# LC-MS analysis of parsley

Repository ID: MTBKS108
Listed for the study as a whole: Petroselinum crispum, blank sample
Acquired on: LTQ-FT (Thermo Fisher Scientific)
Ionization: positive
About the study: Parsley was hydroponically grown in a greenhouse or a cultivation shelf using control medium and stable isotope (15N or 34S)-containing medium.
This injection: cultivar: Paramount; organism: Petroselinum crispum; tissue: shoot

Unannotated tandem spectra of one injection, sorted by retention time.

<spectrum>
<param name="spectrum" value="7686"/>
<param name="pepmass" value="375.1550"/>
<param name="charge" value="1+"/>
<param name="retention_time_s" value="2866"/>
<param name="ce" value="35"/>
<mz_values>149.096 151.097 166.160 184.890 231.054 267.149 279.282 285.038 317.380 325.161 329.246 333.309 343.105 347.202 356.982 358.236 360.024 360.906</mz_values>
<intensity_values>0.04 0.04 0.03 0.03 0.03 0.04 0.04 0.04 0.07 0.05 0.10 0.06 1.00 0.17 0.65 0.04 0.04 0.06</intensity_values>
</spectrum>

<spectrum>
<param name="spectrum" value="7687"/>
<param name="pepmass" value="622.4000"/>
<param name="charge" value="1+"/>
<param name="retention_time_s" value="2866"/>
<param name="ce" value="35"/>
<mz_values>221.198 239.191 265.184 283.268 307.084 309.045 323.037 327.280 353.127 367.088 371.235 411.109 415.279 455.189 460.347 586.387 604.280 605.295</mz_values>
<intensity_values>0.09 0.06 0.13 0.50 0.06 0.28 0.29 0.94 0.19 0.89 0.54 1.00 0.09 0.20 0.05 0.08 0.32 0.50</intensity_values>
</spectrum>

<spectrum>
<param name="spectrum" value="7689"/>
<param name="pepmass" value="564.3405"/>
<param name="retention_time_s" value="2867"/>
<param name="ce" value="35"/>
<mz_values>179.082 190.994 223.025 235.015 277.054 279.036 310.897 321.133 322.955 355.147 365.147 367.039 409.187 410.928 443.012 486.768 528.462 529.088</mz_values>
<intensity_values>0.01 0.14 0.02 0.19 0.01 0.14 0.01 0.02 0.10 0.01 0.02 0.09 0.01 0.07 0.01 0.03 0.13 1.00</intensity_values>
</spectrum>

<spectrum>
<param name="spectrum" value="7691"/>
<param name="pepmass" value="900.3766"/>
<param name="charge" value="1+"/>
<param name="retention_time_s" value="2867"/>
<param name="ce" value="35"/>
<mz_values>261.104 275.158 312.258 330.207 390.130 465.277 507.223 535.089 580.265 604.256 606.258 716.159 719.347 758.482 785.333 813.185 882.265 883.336</mz_values>
<intensity_values>0.15 0.13 0.08 1.00 0.15 0.12 0.10 0.10 0.24 0.15 0.17 0.67 0.11 0.17 0.43 0.34 0.28 0.08</intensity_values>
</spectrum>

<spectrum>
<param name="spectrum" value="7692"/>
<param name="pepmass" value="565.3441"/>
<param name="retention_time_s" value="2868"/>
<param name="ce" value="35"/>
<mz_values>190.992 233.177 234.967 236.042 271.096 278.998 317.153 322.915 365.139 367.081 403.178 411.018 433.046 443.111 486.930 529.006 530.062</mz_values>
<intensity_values>0.10 0.01 0.12 0.01 1.00 0.07 0.02 0.06 0.02 0.06 0.03 0.06 0.47 0.01 0.02 0.89 0.14</intensity_values>
</spectrum>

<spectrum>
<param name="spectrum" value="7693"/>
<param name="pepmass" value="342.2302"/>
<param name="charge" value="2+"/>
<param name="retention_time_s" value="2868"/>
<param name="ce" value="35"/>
<mz_values>147.000 199.135 214.188 238.245 244.316 267.827 286.259 295.273 296.661 297.296 299.009 305.869 313.789 314.421 324.126 325.113 327.118 333.670</mz_values>
<intensity_values>0.10 0.09 0.12 0.08 0.11 0.08 0.08 0.07 0.31 0.16 0.14 0.10 0.19 0.45 1.00 0.58 0.07 0.58</intensity_values>
</spectrum>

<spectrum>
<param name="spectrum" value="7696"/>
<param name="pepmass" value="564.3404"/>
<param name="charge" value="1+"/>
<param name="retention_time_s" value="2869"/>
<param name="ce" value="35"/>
<mz_values>190.981 235.008 271.081 278.979 317.228 321.148 322.952 354.968 365.120 366.972 403.249 409.154 411.050 433.060 443.040 486.933 529.023 530.123</mz_values>
<intensity_values>0.10 0.12 0.43 0.10 0.02 0.01 0.07 0.01 0.02 0.08 0.02 0.01 0.05 0.22 0.01 0.02 1.00 0.10</intensity_values>
</spectrum>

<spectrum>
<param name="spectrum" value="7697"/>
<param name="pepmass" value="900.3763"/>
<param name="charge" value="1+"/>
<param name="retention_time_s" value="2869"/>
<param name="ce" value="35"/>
<mz_values>261.089 274.995 330.150 390.128 465.335 491.284 507.234 535.130 580.241 604.189 606.346 716.130 719.183 758.323 785.308 813.319 882.244 883.389</mz_values>
<intensity_values>0.14 0.12 1.00 0.15 0.11 0.07 0.12 0.10 0.24 0.16 0.18 0.67 0.08 0.14 0.39 0.30 0.24 0.10</intensity_values>
</spectrum>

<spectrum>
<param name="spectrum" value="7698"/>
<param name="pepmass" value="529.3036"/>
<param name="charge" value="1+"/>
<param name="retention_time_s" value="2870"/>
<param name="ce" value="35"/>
<mz_values>189.040 190.989 233.025 234.983 278.804 321.224 322.988 365.027 366.907 397.143 411.120 421.985 462.955 485.238 487.080 488.131 511.332 512.157</mz_values>
<intensity_values>0.06 1.00 0.09 0.45 0.45 0.15 0.19 0.07 0.14 0.19 0.09 0.07 0.16 0.45 0.15 0.54 0.61 0.07</intensity_values>
</spectrum>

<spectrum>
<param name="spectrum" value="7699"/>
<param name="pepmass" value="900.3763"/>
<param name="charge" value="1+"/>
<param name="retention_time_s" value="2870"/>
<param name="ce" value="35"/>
<mz_values>261.040 275.032 330.114 331.233 390.151 580.434 581.301 605.257 606.258 607.363 716.196 717.276 759.408 785.430 786.345 813.444 814.351 883.321</mz_values>
<intensity_values>0.19 0.16 1.00 0.51 0.15 0.20 0.20 0.16 0.14 0.18 0.41 0.69 0.17 0.22 0.51 0.15 0.26 0.28</intensity_values>
</spectrum>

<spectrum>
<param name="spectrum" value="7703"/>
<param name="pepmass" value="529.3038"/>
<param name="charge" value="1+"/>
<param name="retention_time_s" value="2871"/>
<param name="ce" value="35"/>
<mz_values>189.057 191.028 235.067 267.234 277.100 278.943 321.140 322.898 365.202 367.062 397.383 439.764 454.174 485.372 486.992 488.026 497.101 511.321</mz_values>
<intensity_values>0.31 0.97 0.68 0.11 0.24 0.48 0.25 0.18 0.13 0.25 0.24 0.10 0.13 0.40 0.18 0.55 0.14 1.00</intensity_values>
</spectrum>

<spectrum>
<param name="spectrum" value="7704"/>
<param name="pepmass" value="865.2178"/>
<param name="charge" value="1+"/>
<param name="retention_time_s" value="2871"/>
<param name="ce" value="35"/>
<mz_values>294.216 345.114 519.093 551.723 599.542 617.059 636.534 685.329 689.435 703.318 744.146 749.059 818.217 820.738 821.388 846.477 847.381 850.485</mz_values>
<intensity_values>0.13 0.14 0.21 0.12 0.29 0.25 0.12 0.65 1.00 0.48 0.17 0.25 0.18 0.23 0.35 0.76 0.49 0.18</intensity_values>
</spectrum>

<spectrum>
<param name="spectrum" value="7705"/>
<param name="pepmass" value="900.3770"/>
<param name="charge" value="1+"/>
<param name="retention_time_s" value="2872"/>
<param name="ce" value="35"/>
<mz_values>261.063 275.121 330.139 331.194 390.183 580.245 581.350 604.190 606.240 716.185 717.153 758.313 785.368 786.386 813.475 814.431 882.331 883.344</mz_values>
<intensity_values>0.16 0.11 1.00 0.36 0.15 0.20 0.17 0.11 0.13 0.53 0.48 0.11 0.23 0.29 0.18 0.20 0.12 0.23</intensity_values>
</spectrum>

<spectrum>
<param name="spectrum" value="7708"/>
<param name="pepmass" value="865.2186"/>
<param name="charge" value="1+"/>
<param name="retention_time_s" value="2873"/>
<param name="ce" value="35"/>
<mz_values>343.194 371.243 432.867 548.590 616.906 667.250 685.174 689.410 693.001 701.514 703.199 743.087 750.445 829.541 833.491 846.760 847.447 848.281</mz_values>
<intensity_values>0.12 0.13 0.10 0.19 0.14 0.11 0.13 1.00 0.16 0.17 0.28 0.19 0.11 0.11 0.19 0.47 0.28 0.15</intensity_values>
</spectrum>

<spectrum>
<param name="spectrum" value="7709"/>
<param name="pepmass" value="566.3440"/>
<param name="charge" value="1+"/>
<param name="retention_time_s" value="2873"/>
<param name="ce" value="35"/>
<mz_values>190.969 192.048 235.061 236.007 237.060 271.091 272.164 278.897 279.987 323.156 324.045 368.047 411.427 433.132 434.182 529.540 530.170 531.018</mz_values>
<intensity_values>0.11 0.06 0.11 0.08 0.05 0.22 0.30 0.07 0.07 0.05 0.05 0.08 0.05 0.08 0.19 0.44 1.00 0.50</intensity_values>
</spectrum>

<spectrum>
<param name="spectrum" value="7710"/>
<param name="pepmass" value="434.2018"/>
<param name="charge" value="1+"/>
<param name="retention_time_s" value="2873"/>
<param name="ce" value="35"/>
<mz_values>271.088 272.025</mz_values>
<intensity_values>0.42 1.00</intensity_values>
</spectrum>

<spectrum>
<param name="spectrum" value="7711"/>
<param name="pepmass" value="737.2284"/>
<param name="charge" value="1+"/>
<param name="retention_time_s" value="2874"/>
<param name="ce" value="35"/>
<mz_values>271.070 313.130 433.046 557.115 575.106</mz_values>
<intensity_values>1.00 0.01 0.48 0.01 0.09</intensity_values>
</spectrum>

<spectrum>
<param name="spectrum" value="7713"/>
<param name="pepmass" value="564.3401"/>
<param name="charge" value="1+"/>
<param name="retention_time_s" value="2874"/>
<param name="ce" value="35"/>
<mz_values>190.983 193.079 235.117 236.047 236.988 271.053 272.081 279.042 280.060 322.992 366.994 368.071 369.152 433.066 434.166 529.325 530.108 531.053</mz_values>
<intensity_values>0.10 0.07 0.12 0.08 0.08 0.31 0.38 0.06 0.07 0.05 0.06 0.08 0.07 0.07 0.24 0.14 1.00 0.95</intensity_values>
</spectrum>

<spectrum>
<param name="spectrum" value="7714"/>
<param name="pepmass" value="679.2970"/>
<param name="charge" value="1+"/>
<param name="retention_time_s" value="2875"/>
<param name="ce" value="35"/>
<mz_values>357.214 371.220 373.050 464.366 490.198 508.201 522.220 523.284 524.292 526.031 603.255 611.276 619.337 629.279 643.187 646.614 647.257 661.123</mz_values>
<intensity_values>0.01 0.03 0.02 0.05 0.05 0.03 1.00 0.04 0.02 0.02 0.01 0.05 0.02 0.11 0.37 0.03 0.32 0.22</intensity_values>
</spectrum>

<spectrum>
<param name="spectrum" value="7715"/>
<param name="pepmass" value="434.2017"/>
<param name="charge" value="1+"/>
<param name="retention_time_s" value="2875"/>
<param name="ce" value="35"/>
<mz_values>271.067 272.106</mz_values>
<intensity_values>0.40 1.00</intensity_values>
</spectrum>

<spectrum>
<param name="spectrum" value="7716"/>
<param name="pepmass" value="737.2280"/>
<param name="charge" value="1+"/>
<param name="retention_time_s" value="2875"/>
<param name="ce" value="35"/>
<mz_values>271.055 313.167 433.052 575.232 719.185</mz_values>
<intensity_values>1.00 0.01 0.47 0.09 0.01</intensity_values>
</spectrum>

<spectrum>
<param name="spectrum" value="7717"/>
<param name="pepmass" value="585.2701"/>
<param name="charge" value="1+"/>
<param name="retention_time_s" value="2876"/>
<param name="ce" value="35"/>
<mz_values>225.145 231.196 318.182 405.323 409.168 428.200 449.332 459.297 505.171 513.133 525.129 526.406 540.782 541.676 549.155 566.467 567.330 568.512</mz_values>
<intensity_values>0.05 0.04 0.04 0.04 0.13 0.05 1.00 0.04 0.04 0.10 0.04 0.06 0.05 0.04 0.11 0.08 0.60 0.11</intensity_values>
</spectrum>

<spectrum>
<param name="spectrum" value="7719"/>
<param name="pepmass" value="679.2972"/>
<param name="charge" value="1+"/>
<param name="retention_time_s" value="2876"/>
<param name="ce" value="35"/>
<mz_values>371.313 373.063 464.224 490.258 508.128 514.168 522.202 523.238 524.293 526.277 587.189 611.288 619.263 629.228 643.209 646.701 647.400 661.092</mz_values>
<intensity_values>0.02 0.02 0.05 0.05 0.03 0.01 1.00 0.05 0.02 0.02 0.01 0.05 0.03 0.10 0.37 0.04 0.28 0.22</intensity_values>
</spectrum>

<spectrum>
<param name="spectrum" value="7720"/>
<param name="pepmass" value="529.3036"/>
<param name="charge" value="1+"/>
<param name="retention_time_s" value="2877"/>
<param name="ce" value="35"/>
<mz_values>190.961 234.973 236.152 279.077 280.057 323.131 339.378 345.161 366.301 367.340 448.905 452.945 470.137 480.363 486.274 489.224 512.157 513.371</mz_values>
<intensity_values>0.41 0.16 0.31 0.09 0.22 0.11 0.13 0.09 0.11 0.08 0.10 0.09 0.10 0.10 0.12 0.22 1.00 0.56</intensity_values>
</spectrum>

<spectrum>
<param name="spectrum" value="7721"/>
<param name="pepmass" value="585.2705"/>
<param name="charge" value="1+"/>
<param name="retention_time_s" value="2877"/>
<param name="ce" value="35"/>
<mz_values>318.119 395.239 405.253 409.219 420.099 421.309 449.332 463.234 493.313 495.233 504.093 509.571 513.471 541.389 557.355 566.440 567.428 568.383</mz_values>
<intensity_values>0.04 0.03 0.11 0.04 0.05 0.04 1.00 0.03 0.03 0.03 0.05 0.03 0.11 0.14 0.03 0.09 0.30 0.07</intensity_values>
</spectrum>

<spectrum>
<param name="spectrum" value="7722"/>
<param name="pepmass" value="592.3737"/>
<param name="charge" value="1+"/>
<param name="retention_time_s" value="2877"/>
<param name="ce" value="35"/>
<mz_values>186.178 191.015 235.008 257.268 274.237 275.308 278.880 323.193 355.172 423.331 427.093 470.861 529.005 530.721 533.507 534.423 564.496 574.341</mz_values>
<intensity_values>0.08 0.36 0.23 0.05 0.13 0.05 0.12 0.27 0.10 0.08 0.08 0.15 1.00 0.06 0.06 0.13 0.05 0.20</intensity_values>
</spectrum>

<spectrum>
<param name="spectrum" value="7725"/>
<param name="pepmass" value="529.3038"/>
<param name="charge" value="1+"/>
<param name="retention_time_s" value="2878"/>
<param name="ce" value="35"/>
<mz_values>190.134 191.102 191.953 235.132 235.903 279.956 285.269 291.090 339.053 366.173 391.255 484.079 488.807 494.267 498.337 512.309 513.197 520.924</mz_values>
<intensity_values>0.09 0.10 0.13 0.13 0.13 0.07 0.07 0.08 0.11 0.09 0.10 0.08 0.06 0.08 0.13 1.00 0.28 0.15</intensity_values>
</spectrum>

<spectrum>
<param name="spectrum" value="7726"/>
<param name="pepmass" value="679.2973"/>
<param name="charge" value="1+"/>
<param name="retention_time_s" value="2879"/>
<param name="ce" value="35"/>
<mz_values>464.226 465.323 490.186 491.273 508.065 509.121 522.239 523.242 611.227 612.247 629.293 630.241 643.177 644.263 647.279 648.205 661.237 662.173</mz_values>
<intensity_values>0.06 0.05 0.06 0.04 0.05 0.03 1.00 0.69 0.05 0.05 0.10 0.10 0.35 0.36 0.47 0.39 0.21 0.23</intensity_values>
</spectrum>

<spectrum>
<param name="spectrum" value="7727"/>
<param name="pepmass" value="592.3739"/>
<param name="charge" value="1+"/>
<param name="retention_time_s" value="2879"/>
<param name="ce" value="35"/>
<mz_values>191.072 234.876 275.101 278.858 311.038 322.715 331.273 337.242 367.106 398.717 430.357 529.234 535.637 550.520 566.320 574.235</mz_values>
<intensity_values>0.41 1.00 0.24 0.11 0.09 0.14 0.11 0.08 0.11 0.09 0.22 0.88 0.22 0.09 0.33 0.42</intensity_values>
</spectrum>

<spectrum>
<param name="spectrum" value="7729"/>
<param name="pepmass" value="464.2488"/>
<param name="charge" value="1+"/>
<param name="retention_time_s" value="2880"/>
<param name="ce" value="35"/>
<mz_values>282.339 301.100 302.111 330.914 338.216 340.929 360.362 367.053 368.891 380.262 404.330 417.258 432.259 434.392 436.383 446.484 449.313 450.056</mz_values>
<intensity_values>0.20 0.11 1.00 0.21 0.23 0.09 0.18 0.13 0.10 0.18 0.08 0.16 0.40 0.28 0.26 0.94 0.24 0.13</intensity_values>
</spectrum>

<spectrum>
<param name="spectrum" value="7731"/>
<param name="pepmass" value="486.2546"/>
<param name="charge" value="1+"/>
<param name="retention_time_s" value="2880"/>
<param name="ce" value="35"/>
<mz_values>159.000 162.953 268.772 302.745 320.121 320.936 338.285 338.978 361.161 394.216 407.269 432.317 442.276 451.018 458.144 467.438 468.502 477.678</mz_values>
<intensity_values>0.03 0.11 0.03 0.06 0.11 0.64 0.10 1.00 0.05 0.02 0.04 0.02 0.08 0.06 0.02 0.04 0.59 0.04</intensity_values>
</spectrum>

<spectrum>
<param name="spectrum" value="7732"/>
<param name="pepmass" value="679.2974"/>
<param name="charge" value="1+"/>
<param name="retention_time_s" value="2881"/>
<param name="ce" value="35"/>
<mz_values>372.311 464.193 465.211 490.261 491.314 509.170 522.255 523.294 611.653 612.381 620.184 630.185 643.183 644.174 647.180 648.363 661.687 662.322</mz_values>
<intensity_values>0.03 0.03 0.07 0.03 0.06 0.05 0.37 1.00 0.03 0.06 0.03 0.15 0.05 0.48 0.10 0.64 0.09 0.23</intensity_values>
</spectrum>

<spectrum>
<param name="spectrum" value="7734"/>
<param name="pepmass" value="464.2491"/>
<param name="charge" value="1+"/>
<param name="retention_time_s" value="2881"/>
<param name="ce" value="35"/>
<mz_values>195.220 215.969 289.182 300.985 302.120 309.109 315.257 330.857 340.112 377.028 406.923 418.197 420.105 431.200 436.144 446.317 447.262 464.248</mz_values>
<intensity_values>0.38 0.42 0.18 0.24 1.00 0.54 0.36 0.34 0.17 0.25 0.51 0.18 0.23 0.16 0.24 0.66 0.28 0.33</intensity_values>
</spectrum>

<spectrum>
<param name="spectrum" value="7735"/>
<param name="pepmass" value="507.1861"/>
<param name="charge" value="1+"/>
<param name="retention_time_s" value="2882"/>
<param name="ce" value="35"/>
<mz_values>211.150 255.039 257.955 299.133 331.214 340.379 342.062 345.095 367.349 426.398 441.207 452.948 459.505 463.140 470.888 479.235 489.248 497.926</mz_values>
<intensity_values>0.09 0.10 0.10 0.08 0.22 0.22 0.11 0.19 0.09 0.15 0.17 0.06 0.17 0.12 0.26 0.67 1.00 0.24</intensity_values>
</spectrum>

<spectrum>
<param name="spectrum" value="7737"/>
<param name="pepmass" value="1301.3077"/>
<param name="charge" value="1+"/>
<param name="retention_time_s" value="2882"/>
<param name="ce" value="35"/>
<mz_values>752.598 976.846 991.308 1119.962 1138.218 1139.478</mz_values>
<intensity_values>0.23 0.49 0.92 0.47 0.32 1.00</intensity_values>
</spectrum>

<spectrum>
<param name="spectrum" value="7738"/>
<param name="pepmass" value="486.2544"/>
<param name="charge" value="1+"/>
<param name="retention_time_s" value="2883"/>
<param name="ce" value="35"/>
<mz_values>158.943 162.998 269.146 304.860 321.092 324.367 338.381 339.014 361.366 419.680 433.055 450.101 451.119 468.083 468.684 469.405 476.667 477.498</mz_values>
<intensity_values>0.10 0.27 0.20 0.12 0.78 0.27 0.59 1.00 0.15 0.10 0.12 0.21 0.24 0.38 0.48 0.39 0.13 0.22</intensity_values>
</spectrum>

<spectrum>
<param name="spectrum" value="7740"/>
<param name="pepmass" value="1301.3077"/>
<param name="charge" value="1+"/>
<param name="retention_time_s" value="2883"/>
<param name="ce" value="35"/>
<mz_values>647.938 808.388 909.355 959.362 970.172 993.272 1182.074 1196.828 1257.841 1258.693</mz_values>
<intensity_values>0.49 0.53 0.46 0.25 0.70 0.36 0.54 1.00 0.89 0.46</intensity_values>
</spectrum>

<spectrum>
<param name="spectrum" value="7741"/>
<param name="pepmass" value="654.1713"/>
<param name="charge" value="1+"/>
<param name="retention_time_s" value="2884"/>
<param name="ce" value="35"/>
<mz_values>271.069 272.092 273.119 274.193 316.163 388.179 403.355 404.278 405.234 406.124 434.165 436.039 519.278 520.190 521.248 522.204 567.914 636.107</mz_values>
<intensity_values>0.45 0.48 0.25 0.22 0.02 0.02 0.03 0.04 0.06 0.08 0.01 0.02 0.10 0.27 0.48 1.00 0.02 0.07</intensity_values>
</spectrum>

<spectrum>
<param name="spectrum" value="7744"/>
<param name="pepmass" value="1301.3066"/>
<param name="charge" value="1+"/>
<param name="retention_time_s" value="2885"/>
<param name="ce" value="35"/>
<mz_values>1030.888 1033.352 1089.550 1120.537</mz_values>
<intensity_values>0.50 1.00 0.44 0.99</intensity_values>
</spectrum>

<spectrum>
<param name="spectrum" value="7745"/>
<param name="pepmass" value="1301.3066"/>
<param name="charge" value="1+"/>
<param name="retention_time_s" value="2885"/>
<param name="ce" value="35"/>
<mz_values>520.297 652.207 1117.913 1151.003 1153.728 1157.475 1170.296 1202.370 1223.861 1258.920 1284.797</mz_values>
<intensity_values>0.17 0.73 0.96 0.28 0.39 1.00 0.39 0.43 0.61 0.22 0.52</intensity_values>
</spectrum>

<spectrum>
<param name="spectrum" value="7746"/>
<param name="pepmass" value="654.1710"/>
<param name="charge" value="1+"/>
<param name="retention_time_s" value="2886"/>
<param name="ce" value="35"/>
<mz_values>271.025 272.087 273.091 274.087 286.128 315.137 403.088 404.173 405.222 406.215 433.311 436.123 519.195 520.129 520.953 522.059 567.981 636.484</mz_values>
<intensity_values>0.42 0.41 0.29 0.19 0.01 0.02 0.02 0.03 0.07 0.06 0.01 0.01 0.04 0.27 0.25 1.00 0.02 0.02</intensity_values>
</spectrum>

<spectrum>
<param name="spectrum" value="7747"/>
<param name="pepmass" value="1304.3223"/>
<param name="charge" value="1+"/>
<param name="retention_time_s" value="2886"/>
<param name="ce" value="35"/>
<mz_values>492.139 1285.510</mz_values>
<intensity_values>0.55 1.00</intensity_values>
</spectrum>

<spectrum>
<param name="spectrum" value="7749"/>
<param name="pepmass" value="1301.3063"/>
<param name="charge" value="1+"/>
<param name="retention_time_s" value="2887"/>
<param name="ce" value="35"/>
<mz_values>519.280 650.752 652.186 658.196 783.074 1035.627 1123.486 1126.448 1137.613 1140.729 1207.694 1241.316</mz_values>
<intensity_values>0.54 0.58 0.69 0.20 0.18 0.11 0.35 0.18 0.25 1.00 0.15 0.28</intensity_values>
</spectrum>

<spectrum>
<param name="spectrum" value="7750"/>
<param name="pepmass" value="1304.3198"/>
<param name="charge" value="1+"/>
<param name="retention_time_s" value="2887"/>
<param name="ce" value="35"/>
<mz_values>771.209 1285.567</mz_values>
<intensity_values>1.00 0.81</intensity_values>
</spectrum>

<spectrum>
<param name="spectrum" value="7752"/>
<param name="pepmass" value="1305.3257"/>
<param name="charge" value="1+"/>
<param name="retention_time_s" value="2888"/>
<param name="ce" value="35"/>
<mz_values>1140.547</mz_values>
<intensity_values>1.00</intensity_values>
</spectrum>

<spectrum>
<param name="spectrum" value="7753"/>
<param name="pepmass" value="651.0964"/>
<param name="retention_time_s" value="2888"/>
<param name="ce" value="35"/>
<mz_values>271.085 313.140 403.197 433.083 475.173 519.072 565.091</mz_values>
<intensity_values>1.00 0.02 0.06 0.03 0.02 0.91 0.03</intensity_values>
</spectrum>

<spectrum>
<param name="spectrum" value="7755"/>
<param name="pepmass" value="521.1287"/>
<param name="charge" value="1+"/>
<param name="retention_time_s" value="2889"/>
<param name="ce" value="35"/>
<mz_values>153.009 195.132 271.018 272.170 273.160 297.028 315.141 339.193 381.176 383.123 401.081 435.110 467.163 485.095 502.528 503.191</mz_values>
<intensity_values>0.04 0.02 0.14 0.14 1.00 0.04 0.07 0.05 0.07 0.03 0.02 0.02 0.01 0.10 0.01 0.18</intensity_values>
</spectrum>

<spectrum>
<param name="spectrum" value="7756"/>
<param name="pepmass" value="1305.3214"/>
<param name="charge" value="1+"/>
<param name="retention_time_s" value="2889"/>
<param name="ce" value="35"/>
<mz_values>792.847 1094.638 1142.578</mz_values>
<intensity_values>1.00 0.49 0.84</intensity_values>
</spectrum>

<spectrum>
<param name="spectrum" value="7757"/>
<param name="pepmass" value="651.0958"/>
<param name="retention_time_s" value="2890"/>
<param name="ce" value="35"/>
<mz_values>271.025 313.157 403.140 433.097 475.185 519.054 565.033</mz_values>
<intensity_values>1.00 0.01 0.04 0.04 0.02 0.77 0.05</intensity_values>
</spectrum>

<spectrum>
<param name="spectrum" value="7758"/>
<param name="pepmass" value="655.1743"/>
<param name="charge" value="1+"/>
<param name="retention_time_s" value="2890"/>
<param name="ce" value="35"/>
<mz_values>271.108 272.169 273.061 274.074 275.079 402.972 405.149 435.256 436.176 437.096 520.206 521.155 522.092 523.099 532.870 568.484 619.074 637.134</mz_values>
<intensity_values>0.55 0.73 0.63 0.37 0.24 0.04 0.10 0.04 0.05 0.03 0.07 0.34 0.41 1.00 0.03 0.03 0.04 0.09</intensity_values>
</spectrum>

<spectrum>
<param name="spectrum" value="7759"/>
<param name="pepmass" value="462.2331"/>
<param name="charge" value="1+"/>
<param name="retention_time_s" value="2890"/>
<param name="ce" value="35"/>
<mz_values>132.878 144.827 183.169 192.958 213.123 230.874 249.005 264.137 362.732 377.311 381.148 396.433 399.142 435.311 443.521 444.251 445.309</mz_values>
<intensity_values>0.32 0.17 0.26 0.20 0.14 0.24 0.31 0.29 0.27 0.22 0.63 0.28 0.43 0.18 1.00 0.68 0.34</intensity_values>
</spectrum>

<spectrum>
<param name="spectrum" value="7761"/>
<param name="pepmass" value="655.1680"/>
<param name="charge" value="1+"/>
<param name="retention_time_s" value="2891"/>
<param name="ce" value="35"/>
<mz_values>271.123 272.068 273.088 274.047 275.184 316.073 405.141 406.116 435.103 437.144 479.372 503.308 520.211 521.226 522.144 523.213 566.890 569.137</mz_values>
<intensity_values>0.71 0.83 0.99 0.48 0.19 0.04 0.04 0.05 0.11 0.04 0.04 0.05 0.11 0.49 0.35 1.00 0.04 0.12</intensity_values>
</spectrum>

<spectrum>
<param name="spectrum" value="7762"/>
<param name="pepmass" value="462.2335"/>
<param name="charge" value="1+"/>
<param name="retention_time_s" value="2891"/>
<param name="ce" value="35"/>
<mz_values>177.076 209.193 243.227 248.730 270.216 289.210 312.840 315.251 328.230 398.857 402.494 426.471 434.285 444.382</mz_values>
<intensity_values>0.26 0.14 0.41 0.24 0.31 0.31 0.31 0.68 0.46 0.41 1.00 0.46 0.74 0.83</intensity_values>
</spectrum>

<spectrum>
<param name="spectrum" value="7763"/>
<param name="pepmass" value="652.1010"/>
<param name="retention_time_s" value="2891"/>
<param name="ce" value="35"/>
<mz_values>271.058 272.136 403.173 433.090 475.128 501.170 519.129 520.156 565.093</mz_values>
<intensity_values>1.00 0.06 0.03 0.05 0.03 0.01 0.66 0.06 0.06</intensity_values>
</spectrum>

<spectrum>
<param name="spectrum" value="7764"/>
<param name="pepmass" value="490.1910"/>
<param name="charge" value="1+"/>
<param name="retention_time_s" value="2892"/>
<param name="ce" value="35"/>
<mz_values>213.112 292.013 313.029 337.112 351.652 430.305 446.244 458.314 473.347 476.313</mz_values>
<intensity_values>0.29 0.29 0.15 0.70 0.20 1.00 0.13 0.31 0.47 0.29</intensity_values>
</spectrum>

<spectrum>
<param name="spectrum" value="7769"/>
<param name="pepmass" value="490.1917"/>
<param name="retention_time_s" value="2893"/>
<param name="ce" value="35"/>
<mz_values>146.860 355.190 414.409 430.138 446.290 448.279 458.175 459.150 472.186</mz_values>
<intensity_values>0.35 0.17 0.11 0.54 1.00 0.14 0.69 0.20 0.22</intensity_values>
</spectrum>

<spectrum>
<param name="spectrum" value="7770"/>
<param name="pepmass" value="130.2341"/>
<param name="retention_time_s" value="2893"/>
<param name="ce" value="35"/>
<mz_values>73.985 83.952 101.985 109.870 111.896</mz_values>
<intensity_values>0.04 1.00 0.03 0.01 0.03</intensity_values>
</spectrum>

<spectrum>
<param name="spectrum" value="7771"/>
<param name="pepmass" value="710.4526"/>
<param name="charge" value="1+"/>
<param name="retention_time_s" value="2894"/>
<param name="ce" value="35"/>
<mz_values>218.925 220.848 309.124 322.800 353.084 366.867 396.903 421.037 429.247 441.308 455.027 484.589 529.136 549.529 577.754 586.830 649.061 693.194</mz_values>
<intensity_values>0.03 0.02 0.04 0.02 0.02 0.01 0.01 0.02 0.02 0.06 0.02 0.01 0.02 0.03 0.02 0.06 0.08 1.00</intensity_values>
</spectrum>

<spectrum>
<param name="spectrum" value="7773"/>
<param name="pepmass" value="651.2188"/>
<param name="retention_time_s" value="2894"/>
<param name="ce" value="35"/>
<mz_values>271.027 313.165 403.158 432.984 475.182 501.182 519.082 565.129</mz_values>
<intensity_values>1.00 0.01 0.01 0.06 0.04 0.01 0.62 0.06</intensity_values>
</spectrum>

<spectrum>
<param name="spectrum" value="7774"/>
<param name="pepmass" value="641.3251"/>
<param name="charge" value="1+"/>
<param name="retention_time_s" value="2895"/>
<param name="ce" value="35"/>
<mz_values>313.183 398.398 435.386 437.245 476.435 568.392 583.588 623.455</mz_values>
<intensity_values>0.28 0.39 0.78 0.49 1.00 0.75 0.77 0.45</intensity_values>
</spectrum>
